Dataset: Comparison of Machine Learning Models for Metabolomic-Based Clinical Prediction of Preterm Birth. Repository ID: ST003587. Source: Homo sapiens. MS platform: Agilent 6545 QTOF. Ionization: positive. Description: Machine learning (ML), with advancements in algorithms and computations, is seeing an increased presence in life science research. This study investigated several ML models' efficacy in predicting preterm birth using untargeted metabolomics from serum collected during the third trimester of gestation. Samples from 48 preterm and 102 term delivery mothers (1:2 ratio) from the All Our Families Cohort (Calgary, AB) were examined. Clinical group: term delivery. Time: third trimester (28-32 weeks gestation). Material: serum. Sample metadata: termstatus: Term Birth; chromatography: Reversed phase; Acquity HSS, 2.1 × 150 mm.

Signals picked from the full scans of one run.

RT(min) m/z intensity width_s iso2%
1.75 190.107 3.5e2 4 -
1.76 223.105 7.6e2 10 -
1.77 153.066 7.2e2 6 -
1.77 95.026 6.3e2 10 -
1.77 189.007 3.5e2 3 -
1.77 114.965 3.0e2 3 -
1.78 255.084 7.8e2 5 -
1.78 169.058 4.4e2 4 -
1.78 88.510 6.8e2 94 -
1.79 196.095 8.7e2 5 -
1.80 210.074 6.8e2 8 -
1.81 259.078 5.8e2 6 -
1.82 143.068 1.5e3 5 -
1.83 239.078 3.9e2 8 -
1.84 187.057 9.8e2 5 -
1.85 152.069 9.0e2 6 -
1.85 147.052 5.0e2 6 -
1.86 273.094 4.9e2 16 -
1.86 321.141 2.7e2 5 -
1.87 231.084 1.4e3 7 -
1.87 157.047 4.3e2 5 -
1.87 107.966 3.4e2 8 -
1.87 124.544 3.4e2 2 -
1.87 99.034 3.9e2 4 -
1.88 137.998 4.3e2 3 -
1.89 116.016 7.5e2 4 -
1.89 209.059 3.0e2 4 -
1.90 149.037 5.0e2 4 -
1.90 100.076 7.6e2 11 -
1.90 105.935 4.6e2 59 -
1.90 129.959 3.1e2 8 -
1.91 155.030 3.0e2 2 -
1.92 181.058 4.1e2 3 -
1.92 91.006 2.7e2 4 -
1.93 130.966 1.2e3 227 -
1.93 253.118 3.3e2 5 -
1.94 247.072 1.5e3 5 -
1.94 89.940 5.1e2 93 -
1.94 139.033 6.9e2 5 -
1.95 182.079 6.8e2 6 -
1.95 204.123 4.5e2 7 -
1.95 68.993 1.6e3 258 -
1.95 122.097 4.9e2 15 -
1.96 113.523 9.8e2 4 -
1.96 90.091 8.3e2 11 -
1.96 99.034 2.9e2 5 -
1.96 202.179 2.7e2 3 -
1.97 147.002 3.4e2 2 -
1.98 189.014 8.3e2 6 -
2.00 183.063 7.6e2 6 -
2.00 139.963 3.4e2 14 -
2.00 85.498 2.8e2 3 -
2.00 82.021 4.2e2 33 -
2.00 155.030 3.9e2 5 -
2.00 77.998 3.0e2 3 -
2.01 201.074 5.3e2 10 -
2.01 90.976 4.6e2 68 -
2.05 316.136 6.8e2 5 -
2.05 242.100 4.1e2 6 -
2.05 144.048 1.1e3 4 -
2.05 276.143 3.3e2 4 -
2.05 159.065 3.1e2 4 -
2.06 943.988 5.0e2 50 -
2.06 139.963 3.3e2 7 -
2.06 142.961 2.7e2 3 -
2.07 202.179 3.4e2 4 -
2.09 215.089 5.6e2 13 -
2.09 240.084 4.5e2 10 -
2.10 166.047 2.9e2 4 -
2.10 115.964 3.6e2 13 -
2.11 90.008 9.4e2 203 -
2.11 127.072 8.2e2 6 -
2.11 162.091 5.3e2 6 -
2.11 97.969 3.3e2 22 -
2.12 178.010 3.0e2 10 -
2.12 120.981 2.8e2 3 -
2.13 232.088 3.2e2 4 -
2.13 88.952 2.9e2 3 -
2.14 227.052 8.3e2 6 -
2.14 56.965 3.9e2 84 -
2.16 101.060 3.4e2 4 -
2.17 107.966 3.2e2 3 -
2.17 320.095 4.9e2 7 -
2.18 142.961 2.6e2 3 -
2.19 186.074 5.0e2 5 -
2.19 123.092 3.5e2 17 -
2.20 132.053 5.4e2 5 -
2.20 87.020 3.4e2 6 -
2.21 275.109 3.7e2 6 -
2.21 91.006 3.2e2 3 -
2.21 216.196 4.6e2 5 -
2.21 229.104 3.8e2 5 -
2.22 155.001 8.9e2 5 -
2.22 228.066 4.6e2 4 -
2.22 98.518 9.1e2 5 -
2.22 173.012 3.4e2 3 -
2.23 247.049 5.6e2 5 -
2.24 99.044 6.8e2 4 -
2.24 139.036 6.7e2 5 -
2.24 124.028 6.6e2 5 -
2.24 305.085 5.3e2 8 -
2.24 204.123 3.7e2 4 -
2.24 334.173 3.2e2 5 -
2.24 90.028 3.2e2 3 -
2.25 169.047 5.1e2 5 -
2.25 111.968 4.0e2 20 -
2.25 154.085 3.1e2 6 -
2.26 128.951 7.3e2 222 -
2.26 247.129 3.3e2 3 -
2.26 77.998 3.2e2 3 -
2.26 88.952 3.1e2 2 -
2.26 100.024 2.6e2 5 -
2.27 166.030 6.9e2 5 -
2.29 100.076 3.6e2 4 -
2.30 63.003 4.8e2 35 -
2.30 156.009 3.1e2 4 -
2.31 228.969 4.1e2 19 -
2.32 247.104 3.2e2 3 -
2.33 139.963 3.3e2 7 -
2.34 87.020 3.2e2 5 -
2.35 120.980 2.8e2 4 -
2.35 97.008 9.5e2 119 -
2.36 183.063 4.4e2 4 -
2.37 98.984 4.5e2 28 -
2.37 149.021 3.9e2 3 -
2.37 132.102 3.3e2 7 -
2.38 171.063 1.3e3 7 -
2.38 169.047 3.4e2 5 -
2.38 164.032 7.6e2 5 -
2.39 155.068 3.6e2 4 -
2.40 275.110 4.2e2 8 -
2.40 229.104 4.0e2 10 -
2.40 164.920 5.0e2 35 -
2.40 91.006 3.0e2 2 -
2.40 77.998 2.7e2 7 -
2.41 80.993 7.9e2 118 -
2.41 97.968 3.7e2 5 -
2.42 115.964 3.3e2 9 -
2.42 100.024 2.6e2 4 -
2.43 202.144 5.4e2 6 -
2.43 198.989 4.1e2 4 -
2.43 70.513 3.4e2 4 -
2.43 215.089 4.0e2 8 -
2.44 243.083 1.1e3 6 -
2.45 136.076 5.6e2 5 -
2.45 192.064 4.3e2 3 -
2.45 111.092 4.3e2 3 -
2.45 172.097 3.8e2 4 -
2.45 209.092 1.2e3 4 -
2.45 224.090 3.9e2 4 -
2.46 130.086 7.9e2 6 -
2.47 168.063 8.5e2 6 -
2.47 227.186 6.7e2 6 -
2.47 163.034 6.6e2 6 -
2.47 234.133 4.9e2 9 -
2.47 225.123 4.1e2 6 -
2.47 152.068 8.0e2 5 -
2.47 201.073 7.2e2 6 -
2.47 142.939 4.3e2 25 -
2.49 169.047 1.2e3 5 -
2.51 172.096 3.8e2 3 -
2.51 123.061 3.1e2 4 -
2.52 188.069 1.0e3 6 -
2.52 102.046 4.0e2 4 -
2.52 283.165 3.7e2 14 -
2.53 189.072 3.2e2 3 -
2.53 119.072 3.1e2 3 -
2.53 323.157 1.5e3 5 -
2.53 91.054 1.0e3 5 -
2.53 77.039 4.5e2 5 -
2.53 90.028 4.0e2 5 -
2.54 210.050 1.2e3 5 -
2.54 328.138 7.3e2 15 -
2.54 175.108 6.0e2 6 -
2.54 93.070 5.8e2 5 -
2.54 250.038 4.6e2 7 -
2.54 105.069 4.6e2 4 -
2.54 167.068 4.3e2 10 -
2.54 118.065 2.7e2 3 -
2.55 111.968 3.4e2 12 -
2.56 310.127 2.8e2 3 -
2.57 77.999 3.0e2 3 -
2.57 161.019 4.0e2 5 -
2.58 98.060 4.5e2 4 -
2.58 115.964 3.2e2 6 -
2.58 97.969 2.8e2 4 -
2.59 118.046 7.5e2 5 -
2.59 137.019 2.9e2 2 -
2.60 107.966 2.6e2 3 -
2.61 92.536 1.3e3 5 -
2.61 217.104 3.8e2 5 -
2.61 91.007 3.0e2 2 -
2.61 261.059 3.0e2 4 -
2.61 70.512 2.6e2 2 -
2.61 229.067 8.6e2 10 -
2.61 185.079 6.3e2 19 -
2.62 87.081 5.5e2 5 -
2.62 224.089 4.9e2 5 -
2.63 240.101 5.7e2 6 -
2.63 113.050 4.9e2 5 -
